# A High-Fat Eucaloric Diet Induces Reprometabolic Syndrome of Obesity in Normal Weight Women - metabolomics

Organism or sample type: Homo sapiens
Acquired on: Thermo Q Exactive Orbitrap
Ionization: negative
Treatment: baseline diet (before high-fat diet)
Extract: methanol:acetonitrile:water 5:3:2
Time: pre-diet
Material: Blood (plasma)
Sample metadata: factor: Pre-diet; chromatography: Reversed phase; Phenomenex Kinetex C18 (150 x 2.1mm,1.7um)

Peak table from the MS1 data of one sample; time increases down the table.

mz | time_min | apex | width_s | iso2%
332.479 | 0.56 | 5.6e4 | 2 | -
150.030 | 0.56 | 5.4e4 | 5 | -
123.948 | 0.57 | 3.5e5 | 3 | -
246.982 | 0.57 | 3.2e5 | 3 | -
250.976 | 0.57 | 3.2e5 | 3 | -
356.983 | 0.57 | 3.2e5 | 2 | -
330.482 | 0.57 | 2.6e5 | 3 | -
147.029 | 0.57 | 2.5e5 | 5 | -
108.918 | 0.57 | 2.2e5 | 3 | -
106.921 | 0.57 | 2.0e5 | 3 | -
149.044 | 0.57 | 1.7e5 | 4 | -
305.977 | 0.57 | 1.7e5 | 3 | -
164.835 | 0.57 | 1.7e5 | 3 | -
358.980 | 0.57 | 1.6e5 | 3 | -
201.802 | 0.57 | 1.5e5 | 3 | -
208.934 | 0.57 | 1.5e5 | 2 | -
327.486 | 0.57 | 1.5e5 | 3 | -
382.486 | 0.57 | 1.5e5 | 2 | -
344.029 | 0.57 | 1.4e5 | 3 | -
180.859 | 0.57 | 1.2e5 | 4 | -
381.487 | 0.57 | 1.1e5 | 2 | -
156.983 | 0.57 | 1.1e5 | 4 | -
517.990 | 0.57 | 1.1e5 | 2 | -
252.974 | 0.57 | 1.0e5 | 3 | -
222.010 | 0.57 | 8.4e4 | 2 | -
192.889 | 0.57 | 8.4e4 | 3 | -
118.000 | 0.57 | 7.5e4 | 3 | -
405.992 | 0.57 | 7.1e4 | 2 | -
179.859 | 0.57 | 5.7e4 | 3 | -
307.115 | 0.57 | 5.4e4 | 2 | -
173.081 | 0.57 | 4.8e4 | 3 | -
107.984 | 0.57 | 4.7e4 | 2 | -
303.013 | 0.57 | 4.4e4 | 2 | -
191.055 | 0.57 | 3.4e5 | 3 | -
157.862 | 0.57 | 3.2e5 | 3 | -
156.865 | 0.57 | 2.5e5 | 2 | -
464.987 | 0.57 | 1.8e5 | 2 | -
290.993 | 0.57 | 1.8e5 | 6 | -
132.885 | 0.57 | 1.8e5 | 2 | -
160.061 | 0.57 | 1.7e5 | 4 | -
